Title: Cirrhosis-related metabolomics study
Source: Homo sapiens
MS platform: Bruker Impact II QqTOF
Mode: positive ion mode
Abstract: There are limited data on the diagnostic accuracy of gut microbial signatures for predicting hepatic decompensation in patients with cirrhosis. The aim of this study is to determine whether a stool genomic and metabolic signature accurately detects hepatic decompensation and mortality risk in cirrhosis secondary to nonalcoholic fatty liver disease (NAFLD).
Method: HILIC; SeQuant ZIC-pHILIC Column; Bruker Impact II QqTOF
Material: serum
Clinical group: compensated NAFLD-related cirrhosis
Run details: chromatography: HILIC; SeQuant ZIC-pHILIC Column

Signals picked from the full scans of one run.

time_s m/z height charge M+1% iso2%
330 736.360 1.2e3 - - -
330 885.823 1.2e3 - - -
330 795.358 1.1e3 - - -
330 779.886 1.1e3 3 94 -
330 784.885 1.1e3 3 127 -
330 923.647 1.1e3 - - -
330 827.785 1.1e3 - - -
330 867.810 1.1e3 - - -
330 811.574 1.1e3 - - -
330 765.875 1.1e3 - - -
330 829.989 1.1e3 - - -
330 806.732 1.1e3 3 82 -
330 753.693 1.0e3 - - -
330 717.008 1.0e3 - - -
330 833.391 1.0e3 - - -
330 726.847 1.0e3 - - -
330 792.227 1.0e3 3 200 -
330 883.220 9.9e2 - - -
330 843.593 9.8e2 - - -
330 807.369 9.8e2 - - -
330 949.665 9.5e2 - - -
330 721.843 9.0e2 - - -
330 815.975 8.6e2 - - -
330 824.078 8.6e2 - - -
330 690.487 8.6e2 - - -
330 246.212 8.5e2 - - -
330 815.776 8.5e2 - - -
330 717.173 8.1e2 - - -
333 826.579 1.4e3 - - -
333 882.818 1.3e3 - - -
333 830.182 1.2e3 - - -
333 782.386 1.2e3 3 116 -
336 496.513 1.6e3 - - -
339 184.080 1.1e3 - - -
339 538.394 6.7e2 - - -
342 987.652 1.5e3 1 61 -
342 973.636 1.4e3 1 55 -
342 104.111 9.5e2 - - -
342 534.322 8.4e2 - - -
342 982.622 5.8e2 - - -
345 795.500 2.3e3 1 46 -
345 934.625 1.9e3 1 66 -
345 586.360 1.8e3 - - -
345 542.332 1.5e3 - - -
345 959.638 8.9e2 1 96 -
345 524.286 6.5e2 - - -
345 497.515 5.1e2 - - -
348 509.387 2.4e3 - - -
348 601.344 1.6e3 1 54 -
348 956.607 1.5e3 - - -
348 506.369 1.3e3 - - -
348 540.378 1.1e3 - - -
348 574.370 8.2e2 - - -
348 206.087 7.9e2 - - -
348 978.597 7.8e2 - - -
348 440.317 7.4e2 - - -
348 576.335 4.8e2 - - -
351 958.622 1.5e3 1 47 -
351 550.394 1.3e3 - - -
351 429.289 1.1e3 - - -
351 583.332 6.8e2 - - -
351 904.581 6.3e2 - - -
351 191.168 6.2e2 - - -
351 157.092 5.3e2 - - -
354 954.593 2.1e3 1 63 -
354 508.348 1.8e3 - - -
354 646.425 1.7e3 1 48 -
354 554.400 1.6e3 - - -
354 456.315 1.4e3 - - -
354 588.382 9.8e2 - - -
354 616.378 6.9e2 - - -
357 419.262 1.2e3 - - -
357 976.694 7.3e2 - - -
357 629.404 7.2e2 - - -
357 908.598 6.3e2 - - -
360 476.285 2.3e3 - - -
360 220.124 1.3e3 - - -
360 496.210 1.1e3 - - -
360 699.451 8.2e2 - - -
360 957.611 7.5e2 - - -
360 500.283 6.6e2 - - -
360 433.241 6.3e2 - - -
360 171.093 5.9e2 - - -
363 643.390 1.7e3 1 58 -
363 632.409 1.5e3 - - -
363 436.264 1.3e3 - - -
363 125.075 8.6e2 - - -
363 585.354 8.2e2 - - -
363 461.274 8.0e2 - - -
363 979.588 5.8e2 1 77 -
363 173.026 4.9e2 - - -
366 199.088 1.3e3 - - -
366 615.384 1.1e3 - - -
366 514.271 1.0e3 - - -
366 496.636 8.9e2 - - -
366 806.581 7.1e2 - - -
366 483.254 3.7e2 - - -
368 484.375 1.2e3 - - -
368 121.127 1.1e3 - - -
368 496.254 1.1e3 - - -
368 614.391 9.9e2 - - -
368 421.279 8.2e2 - - -
368 496.114 6.0e2 - - -
368 84.085 5.9e2 - - -
368 549.382 5.5e2 - - -
371 459.259 2.3e3 1 45 -
371 132.070 1.9e3 - - -
371 481.356 1.6e3 - - -
371 114.059 1.6e3 - - -
371 90.059 1.0e3 - - -
371 313.281 1.0e3 - - -
371 478.337 8.5e2 - - -
371 439.288 8.5e2 - - -
371 79.079 8.1e2 - - -
371 609.408 6.5e2 - - -
371 524.307 6.1e2 - - -
371 536.414 5.5e2 - - -
374 197.123 9.8e2 - - -
374 412.260 9.5e2 - - -
374 477.286 7.5e2 - - -
374 337.280 7.3e2 - - -
374 141.071 6.9e2 - - -
374 785.600 5.7e2 - - -
374 127.080 5.3e2 - - -
377 441.247 7.7e2 - - -
377 412.216 5.8e2 - - -
380 154.067 1.0e3 - - -
380 175.101 8.0e2 - - -
380 233.146 5.5e2 - - -
380 220.139 5.1e2 - - -
380 564.367 4.7e2 - - -
380 151.066 2.5e3 - - -
380 453.287 1.5e3 - - -
380 782.578 1.2e3 - - -
380 409.243 6.7e2 - - -
380 538.366 4.9e2 - - -
380 810.615 4.6e2 - - -
380 555.403 4.3e2 - - -
383 417.248 2.1e3 - - -
383 571.358 7.8e2 - - -
383 157.091 7.1e2 - - -
386 215.134 1.3e3 - - -
386 195.128 5.6e2 - - -
389 194.123 1.0e3 - - -
389 571.366 8.2e2 - - -
389 509.350 5.5e2 - - -
392 437.274 2.1e3 - - -
392 572.373 1.2e3 - - -
392 139.056 8.1e2 - - -
392 315.238 6.0e2 - - -
395 206.124 8.4e2 - - -
395 806.580 7.0e2 - - -
395 418.250 6.2e2 - - -
395 589.311 6.1e2 - - -
395 632.372 5.6e2 - - -
398 419.259 1.2e3 - - -
398 257.120 9.7e2 - - -
398 516.837 8.2e2 2 80 -
398 680.489 6.6e2 - - -
398 113.064 5.4e2 - - -
400 643.387 1.9e3 1 57 -
400 542.333 7.8e2 - - -
400 180.093 7.0e2 - - -
403 511.402 1.4e3 - - -
403 784.600 9.9e2 - - -
403 586.365 9.0e2 - - -
403 761.597 9.0e2 - - -
403 660.405 8.5e2 - - -
403 509.829 7.6e2 - - -
406 626.361 2.1e3 1 42 -
406 416.219 1.2e3 - - -
406 565.365 1.0e3 2 67 -
406 572.871 7.7e2 - - -
406 144.987 5.8e2 - - -
406 960.639 4.8e2 - - -
406 609.414 4.8e2 - - -
406 564.449 3.8e2 - - -
408 162.082 1.2e3 - - -
408 524.320 1.0e3 - - -
408 627.905 8.6e2 2 87 -
408 144.071 8.1e2 - - -
408 412.260 8.0e2 - - -
408 626.899 7.2e2 - - -
408 438.276 7.1e2 - - -
408 530.830 7.1e2 - - -
408 620.897 6.9e2 2 93 -
409 186.117 9.9e2 - - -
409 565.360 9.2e2 - - -
409 338.348 7.7e2 - - -
409 426.269 5.4e2 - - -
412 296.123 1.2e3 - - -
412 484.371 9.2e2 - - -
412 934.616 7.0e2 - - -
412 641.900 5.9e2 - - -
412 785.599 5.6e2 - - -
412 676.429 4.7e2 - - -
415 602.824 2.0e3 2 73 -
415 163.047 1.2e3 - - -
415 180.108 1.1e3 - - -
415 168.074 6.8e2 - - -
415 116.075 6.2e2 - - -
418 594.310 1.4e3 2 62 -
418 115.042 1.1e3 - - -
418 394.203 8.3e2 - - -
418 144.107 8.0e2 - - -
418 684.947 7.8e2 - - -
418 692.450 6.7e2 - - -
418 594.367 6.7e2 - - -
418 477.291 6.4e2 - - -
418 691.446 5.9e2 - - -
420 132.070 1.6e3 - - -
420 90.059 1.2e3 - - -
422 343.168 9.9e2 - - -
422 705.583 7.9e2 - - -
423 571.300 9.4e2 - - -
423 119.040 8.6e2 - - -
423 689.561 7.1e2 - - -
426 273.090 1.3e3 - - -
426 547.298 1.3e3 - - -
427 573.311 6.8e2 - - -
427 554.402 6.8e2 - - -
427 159.033 6.2e2 - - -
429 496.296 1.6e3 - - -
429 380.263 6.4e2 - - -
429 469.274 4.9e2 - - -
429 519.289 1.5e3 - - -
429 115.055 1.3e3 - - -
429 247.098 6.9e2 - - -
429 496.247 5.1e2 - - -
430 192.106 6.8e2 - - -
430 609.411 5.5e2 - - -
430 931.598 5.3e2 - - -
432 497.307 1.9e3 - - -
432 499.322 9.9e2 - - -
432 934.633 6.6e2 - - -
432 189.080 3.5e2 - - -
432 742.483 1.1e3 - - -
432 493.289 5.8e2 - - -
432 377.149 5.6e2 - - -
432 409.241 5.3e2 - - -
435 444.217 1.0e3 - - -
435 372.195 9.7e2 - - -
435 956.609 6.0e2 - - -
438 157.077 1.3e3 - - -
438 154.022 8.5e2 - - -
441 188.076 2.1e3 - - -
443 231.104 2.4e3 - - -
443 476.285 1.4e3 1 37 -
443 954.595 5.1e2 - - -
443 496.229 5.0e2 - - -
443 538.395 4.2e2 - - -
446 622.300 9.7e2 - - -
446 931.610 5.9e2 - - -
449 518.330 1.9e3 1 33 -
449 454.300 1.6e3 - - -
449 484.376 6.2e2 - - -
449 313.279 5.8e2 - - -
449 86.100 3.9e2 - - -
452 118.054 1.3e3 - - -
452 116.075 1.1e3 - - -
452 707.439 6.6e2 - - -
452 315.236 5.7e2 - - -
452 76.043 4.8e2 - - -
452 460.265 4.8e2 - - -
455 114.071 2.5e3 - - -
455 142.092 2.2e3 - - -
455 568.342 8.7e2 - - -
455 311.208 7.8e2 - - -
455 783.581 6.0e2 - - -
455 453.289 5.3e2 - - -
455 663.412 4.8e2 - - -
455 337.280 4.2e2 - - -
458 147.082 1.5e3 - - -
458 258.115 1.3e3 - - -
458 372.181 7.2e2 - - -
458 785.603 7.1e2 - - -
458 833.542 6.3e2 - - -
458 806.577 5.3e2 - - -
461 540.302 1.9e3 1 36 -
461 246.213 1.7e3 - - -
461 148.066 1.6e3 - - -
461 190.088 1.3e3 - - -
461 564.301 1.0e3 - - -
461 566.316 7.6e2 - - -
461 808.592 5.9e2 - - -
461 170.048 5.6e2 - - -
464 183.056 1.7e3 - - -
464 281.082 1.4e3 - - -
464 380.264 1.0e3 - - -
464 102.059 8.2e2 - - -
464 209.134 5.6e2 - - -
464 889.572 5.4e2 - - -
464 148.048 5.0e2 - - -
467 112.044 1.9e3 - - -
467 701.564 1.7e3 - - -
467 90.059 9.0e2 - - -
467 810.609 7.6e2 - - -
467 731.610 6.9e2 - - -
467 168.074 6.7e2 - - -
470 129.071 1.4e3 - - -
470 782.574 1.1e3 - - -
470 705.597 9.3e2 - - -
470 676.552 6.0e2 - - -
470 536.417 4.3e2 - - -
472 114.059 1.2e3 - - -
472 172.102 8.7e2 - - -
472 689.571 7.0e2 - - -
472 104.075 5.4e2 - - -
474 316.120 2.0e3 - - -
474 282.107 1.6e3 - - -
474 201.119 8.8e2 - - -
474 125.075 7.3e2 - - -
474 731.618 5.9e2 - - -
477 328.146 2.0e3 - - -
477 123.070 1.6e3 - - -
477 436.263 9.5e2 - - -
477 729.602 8.0e2 - - -
477 930.582 4.9e2 - - -
480 855.343 2.1e3 1 58 -
482 597.324 2.4e3 1 21 -
482 621.323 1.6e3 - - -
482 623.341 8.6e2 - - -
482 159.081 8.5e2 - - -
482 645.326 7.9e2 - - -
482 202.124 6.9e2 - - -
482 219.130 5.7e2 - - -
488 176.145 2.1e3 - - -
488 613.423 2.1e3 1 34 -
488 272.142 7.8e2 - - -
488 394.249 5.6e2 - - -
491 204.092 2.3e3 - - -
491 165.081 2.0e3 - - -
491 140.073 1.3e3 - - -
491 222.103 1.2e3 - - -
491 129.059 1.1e3 - - -
491 186.082 8.1e2 - - -
494 169.066 2.3e3 - - -
494 155.051 1.0e3 - - -
494 412.261 6.1e2 - - -
498 163.065 5.7e2 - - -
501 387.196 1.5e3 - - -
501 515.218 8.4e2 - - -
501 241.088 1.1e3 - - -
501 240.103 8.5e2 - - -
501 317.215 7.1e2 - - -
501 145.037 5.4e2 - - -
503 676.552 4.8e2 - - -
504 315.238 5.5e2 - - -
504 429.288 4.9e2 - - -
506 311.207 8.9e2 - - -
506 702.579 5.3e2 - - -
506 100.043 5.1e2 - - -
509 380.263 7.0e2 - - -
509 217.088 6.0e2 - - -
509 105.034 5.0e2 - - -
509 103.055 1.2e3 - - -
509 453.287 6.0e2 - - -
509 394.252 5.7e2 - - -
512 228.202 8.5e2 - - -
512 303.198 1.8e3 - - -
515 347.131 7.7e2 - - -
515 494.336 5.7e2 - - -
517 752.859 6.9e2 - - -
517 429.291 4.3e2 - - -
518 102.095 6.8e2 - - -
518 290.094 6.4e2 - - -
518 546.362 4.8e2 - - -
520 148.102 2.2e3 - - -
520 201.118 7.8e2 - - -
520 155.979 5.0e2 - - -
520 281.120 8.1e2 - - -
523 153.080 2.4e3 - - -
523 160.138 6.7e2 - - -
523 86.100 6.0e2 - - -
529 156.083 1.0e3 - - -
532 600.340 1.6e3 - - -
535 148.081 2.0e3 - - -
535 576.338 2.0e3 - - -
535 244.100 1.4e3 - - -
535 146.122 1.1e3 - - -
535 121.070 9.2e2 - - -
535 100.116 7.8e2 - - -
535 702.576 7.5e2 - - -
535 238.098 5.0e2 - - -
541 338.141 1.3e3 - - -
541 606.293 7.9e2 - - -
541 548.294 7.3e2 - - -
541 509.386 6.5e2 - - -
544 550.323 1.8e3 - - -
544 423.191 1.2e3 - - -
544 552.339 1.1e3 - - -
544 270.080 8.7e2 - - -
552 200.135 1.7e3 - - -
552 484.193 1.7e3 - - -
552 221.097 1.3e3 - - -
552 568.366 1.2e3 - - -
552 689.572 8.8e2 - - -
552 286.110 7.1e2 - - -
552 154.089 5.8e2 - - -
555 675.551 1.6e3 1 46 -
